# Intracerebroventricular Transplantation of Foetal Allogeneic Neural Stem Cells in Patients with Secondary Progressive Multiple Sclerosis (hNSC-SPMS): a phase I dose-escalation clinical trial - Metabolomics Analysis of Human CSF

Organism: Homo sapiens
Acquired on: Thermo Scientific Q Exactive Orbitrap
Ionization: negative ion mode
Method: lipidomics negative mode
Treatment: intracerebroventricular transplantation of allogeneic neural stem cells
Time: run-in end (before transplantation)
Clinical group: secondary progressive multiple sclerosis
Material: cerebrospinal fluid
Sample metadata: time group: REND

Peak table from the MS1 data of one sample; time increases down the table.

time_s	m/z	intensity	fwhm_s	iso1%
29	277.016	1.0e4	3	-
29	210.124	3.9e4	95	-
29	294.183	1.4e4	37	-
30	174.066	3.2e4	58	-
30	264.992	1.8e4	8	-
30	293.162	1.2e4	5	-
30	139.050	1.5e4	55	-
30	227.094	1.3e4	14	-
30	242.104	9.1e3	6	-
31	323.927	1.5e4	5	-
31	245.141	1.3e4	38	-
31	263.140	1.2e4	19	-
31	305.162	1.2e4	12	-
31	143.081	1.0e4	6	-
31	185.129	9.2e3	3	-
31	320.198	9.0e3	5	-
31	209.104	8.7e3	7	-
31	187.062	8.3e3	9	-
31	209.067	4.3e4	10	-
31	310.931	1.8e4	6	-
31	320.928	1.3e4	5	-
31	307.932	1.3e4	4	-
31	219.089	9.7e3	3	-
32	225.062	7.5e4	10	-
32	158.938	3.0e4	76	-
32	247.031	1.8e4	6	-
32	171.077	1.5e4	46	-
32	324.926	1.3e4	7	-
32	200.093	9.8e3	4	-
32	187.098	8.7e3	8	-
32	190.098	7.4e4	68	-
32	150.988	5.9e4	7	-
32	305.031	4.3e4	8	-
32	343.192	3.0e4	5	-
32	143.107	2.6e4	91	-
32	433.223	2.6e4	6	-
32	284.030	2.4e4	22	-
32	386.220	1.8e4	10	-
32	226.029	1.2e4	6	-
32	178.972	1.2e4	14	-
32	168.036	1.2e4	6	-
32	170.072	9.9e3	6	-
32	133.051	9.3e3	3	-
33	135.055	2.6e4	82	-
33	227.022	1.7e4	19	-
33	276.992	1.4e4	14	-
33	419.208	1.3e4	6	-
33	325.927	1.1e4	3	-
33	217.098	1.1e4	15	-
33	243.036	2.5e4	6	-
33	326.926	2.2e4	7	-
33	282.995	1.2e4	12	-
33	310.178	1.2e4	10	-
33	173.092	9.0e3	4	-
33	282.183	9.0e3	4	-
33	255.125	8.6e3	6	-
33	229.109	3.3e4	45	-
33	221.093	1.1e4	17	-
33	255.172	1.1e4	6	-
33	374.046	9.7e3	2	-
34	171.138	4.0e4	42	-
34	181.035	3.6e4	6	-
34	242.038	2.6e4	9	-
34	351.016	1.7e4	16	-
34	277.167	1.6e4	54	-
34	284.991	9.3e3	4	-
34	671.100	9.0e3	5	-
34	433.019	1.5e4	17	-
34	257.141	9.6e3	3	-
35	204.940	1.9e4	39	-
35	202.939	1.3e4	41	-
35	135.044	1.0e4	13	-
35	126.055	1.5e4	40	-
35	194.118	9.6e3	7	-
35	134.060	9.5e3	8	-
35	161.082	8.9e3	2	-
35	272.152	8.5e3	4	-
36	221.067	9.6e3	6	-
36	241.119	1.6e4	43	-
36	292.167	1.5e4	37	-
36	184.117	1.0e4	11	-
36	163.050	9.9e3	4	-
36	210.088	9.3e3	4	-
36	304.167	9.2e3	4	-
36	552.998	7.4e3	5	-
36	155.082	3.6e4	64	-
36	293.162	1.2e4	23	-
36	201.940	1.1e4	19	-
36	253.120	1.0e4	3	-
36	144.102	1.0e4	12	-
36	160.097	9.2e3	5	-
36	195.138	8.8e3	2	-
36	178.087	8.6e3	9	-
37	302.162	8.2e3	3	-
37	133.076	7.7e3	3	-
37	271.167	1.0e4	12	-
37	165.085	9.5e3	30	-
37	154.106	9.1e3	3	-
38	185.082	1.7e4	44	-
38	279.146	1.0e4	26	-
